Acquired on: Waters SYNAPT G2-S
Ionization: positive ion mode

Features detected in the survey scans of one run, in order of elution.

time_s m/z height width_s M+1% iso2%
1383 461.265 3.4e2 5 - -
1383 477.253 2.2e2 2 - -
1383 874.111 4.2e2 2 - -
1383 444.551 2.1e2 5 - -
1383 139.121 2.1e2 3 - -
1384 768.098 3.7e2 3 - -
1384 325.207 3.0e2 10 - -
1384 512.398 3.1e2 2 52 -
1384 889.107 2.4e2 8 - -
1384 976.148 3.6e2 2 - -
1384 532.748 2.6e2 6 - -
1384 536.151 2.2e2 4 - -
1384 860.117 2.2e2 6 - -
1385 209.198 3.1e2 2 - -
1385 911.071 2.1e2 3 - -
1385 315.208 2.4e2 2 - -
1385 900.088 2.2e2 3 - -
1385 455.541 2.6e2 4 - -
1385 428.027 2.2e2 9 - -
1386 447.236 3.5e2 2 - -
1386 228.265 2.4e2 6 - -
1386 840.136 2.8e2 4 - -
1386 856.169 2.7e2 2 - -
1386 890.090 4.1e2 3 - -
1386 628.485 3.1e2 11 - -
1386 330.247 2.9e2 1 - -
1386 761.503 2.7e2 5 - -
1387 352.230 3.5e2 1 - -
1387 463.236 2.5e2 14 - -
1387 301.281 2.4e2 2 - -
1387 492.267 2.0e2 6 - -
1387 895.107 3.6e2 9 - -
1387 211.104 3.5e2 7 - -
1387 267.166 3.4e2 7 - -
1387 445.554 2.7e2 1 - -
1387 386.739 2.3e2 4 65 -
1387 871.132 4.0e2 1 - -
1387 882.121 3.8e2 4 - -
1387 540.439 3.5e2 5 - -
1387 855.149 2.9e2 4 - -
1387 716.538 2.5e2 5 - -
1387 444.342 2.2e2 7 - -
1387 291.218 3.9e2 14 - -
1387 570.447 3.3e2 9 - -
1387 274.174 2.2e2 10 - -
1387 909.117 2.2e2 3 - -
1388 895.118 4.0e2 5 70 -
1388 283.212 3.8e2 6 - -
1388 876.130 2.8e2 4 - -
1388 825.133 2.4e2 7 - -
1389 270.310 3.0e2 8 - -
1389 871.628 2.2e2 5 - -
1390 912.093 3.5e2 5 - -
1390 446.060 2.8e2 1 - -
1390 315.210 2.4e2 3 - -
1390 558.306 2.2e2 2 - -
1390 462.550 4.1e2 4 - -
1390 331.708 3.8e2 5 - -
1390 881.116 3.7e2 6 - -
1390 269.198 2.8e2 2 - -
1390 330.247 2.7e2 5 - -
1390 875.119 3.1e2 2 - -
1390 343.218 2.8e2 4 - -
1390 352.229 2.6e2 2 - -
1391 899.113 3.4e2 2 - -
1391 768.113 3.8e2 2 - -
1391 291.215 3.6e2 3 - -
1391 871.131 3.3e2 5 - -
1391 840.137 2.7e2 1 - -
1391 308.703 2.6e2 10 - -
1391 268.864 2.1e2 6 - -
1391 314.873 3.6e2 2 - -
1391 556.433 3.4e2 2 - -
1391 448.248 3.3e2 6 - -
1391 556.427 4.0e2 7 - -
1391 888.629 2.2e2 6 - -
1391 504.415 3.7e2 8 - -
1392 305.886 3.2e2 6 87 -
1392 852.119 3.0e2 2 39 -
1392 482.395 2.4e2 9 - -
1392 320.570 2.8e2 2 - -
1392 428.026 2.1e2 6 - -
1392 513.230 4.3e2 3 - -
1392 875.121 4.0e2 5 - -
1392 445.555 3.3e2 1 - -
1393 840.148 4.3e2 7 - -
1393 925.091 3.6e2 6 - -
1393 455.541 2.6e2 8 - -
1393 240.227 2.5e2 3 - -
1393 891.120 3.1e2 3 - -
1393 445.560 3.0e2 8 - -
1393 461.265 2.3e2 4 - -
1393 855.181 2.2e2 3 - -
1393 912.080 2.6e2 10 - -
1394 338.353 3.4e2 5 - -
1394 584.460 3.1e2 6 - -
1394 301.278 2.2e2 11 - -
1394 909.104 2.3e2 8 - -
1394 327.072 2.3e2 4 - -
1395 325.205 2.6e2 7 - -
1395 876.141 3.6e2 8 - -
1395 559.318 2.5e2 8 59 -
1395 910.119 2.2e2 5 - -
1395 702.514 2.1e2 7 - -
1395 761.497 2.6e2 6 - -
1395 946.071 2.1e2 5 - -
1395 492.265 2.1e2 5 - -
1397 292.133 2.5e2 3 - -
1397 890.137 2.4e2 2 - -
1397 892.102 2.1e2 2 - -
1397 305.559 2.1e2 3 - -
1397 658.499 3.2e2 3 37 -
1397 860.120 2.7e2 3 - -
1397 492.271 2.6e2 7 - -
1397 383.261 2.5e2 7 - -
1397 896.116 2.2e2 3 - -
1397 558.305 2.1e2 2 - -
1397 922.198 3.0e2 5 - -
1397 810.109 2.6e2 2 - -
1397 860.132 2.2e2 2 - -
1397 899.116 2.0e2 2 - -
1397 855.166 3.4e2 3 - -
1397 768.097 2.6e2 3 - -
1398 761.511 2.8e2 3 - -
1398 891.105 4.0e2 4 - -
1398 305.300 2.9e2 2 - -
1398 136.059 2.8e2 2 - -
1398 320.565 2.4e2 3 - -
1398 825.132 2.2e2 2 - -
1398 291.552 2.1e2 3 - -
1398 461.264 3.4e2 3 - -
1398 570.444 3.3e2 2 - -
1398 463.297 2.1e2 2 - -
1398 139.121 2.2e2 12 - -
1398 330.250 2.2e2 2 - -
1398 911.073 3.5e2 4 - -
1398 386.738 2.9e2 4 - -
1398 448.244 2.8e2 3 - -
1398 496.410 2.4e2 14 - -
1398 852.121 2.2e2 3 - -
1399 810.118 3.2e2 17 - -
1399 837.139 3.8e2 8 - -
1399 320.572 2.5e2 2 - -
1399 746.549 2.2e2 2 - -
1400 894.094 3.6e2 2 - -
1400 514.278 2.0e2 2 - -
1400 584.462 3.2e2 7 - -
1400 175.623 2.2e2 4 - -
1400 143.016 2.2e2 4 - -
1401 283.211 4.2e2 5 - -
1401 860.128 3.3e2 2 - -
1401 532.747 2.4e2 11 - -
1401 874.108 2.2e2 1 - -
1401 888.622 2.2e2 3 - -
1401 240.225 3.9e2 3 - -
1401 448.247 3.2e2 4 - -
1401 514.286 2.7e2 4 - -
1401 911.100 2.4e2 2 - -
1401 124.022 2.2e2 4 - -
1401 894.123 4.3e2 5 - -
1401 839.158 3.9e2 4 - -
1401 836.140 3.6e2 5 - -
1401 338.354 2.9e2 3 - -
1401 430.379 2.9e2 3 - -
1401 452.384 2.0e2 2 - -
1401 768.107 4.2e2 4 - -
1401 540.436 3.6e2 4 - -
1401 875.152 2.7e2 1 - -
1401 325.207 2.6e2 4 - -
1401 330.248 2.2e2 4 - -
1402 320.236 3.0e2 4 - -
1402 910.087 2.5e2 3 - -
1402 628.486 4.2e2 3 - -
1402 890.106 3.8e2 11 57 -
1402 239.144 2.6e2 7 - -
1403 556.429 3.1e2 6 - -
1403 315.208 2.0e2 3 - -
1404 526.423 2.6e2 4 - -
1405 851.138 3.3e2 1 - -
1405 837.125 2.7e2 2 - -
1405 352.230 2.2e2 2 - -
1406 129.099 2.7e2 2 - -
1406 268.295 2.3e2 3 - -
1406 570.444 2.1e2 4 - -
1406 614.474 2.5e2 1 - -
1406 462.550 2.5e2 4 - -
1407 342.713 2.6e2 6 - -
1407 875.129 2.1e2 5 - -
1407 839.159 4.1e2 1 - -
1407 526.421 2.5e2 1 - -
1407 369.236 2.3e2 8 - -
1408 463.298 2.9e2 7 - -
1408 540.439 2.6e2 1 - -
1408 330.250 2.5e2 3 - -
1408 315.209 2.1e2 2 - -
1408 325.210 2.1e2 1 - -
1408 446.251 2.0e2 3 - -
1408 836.143 2.8e2 2 - -
1408 702.520 2.4e2 10 - -
1408 278.541 2.2e2 1 - -
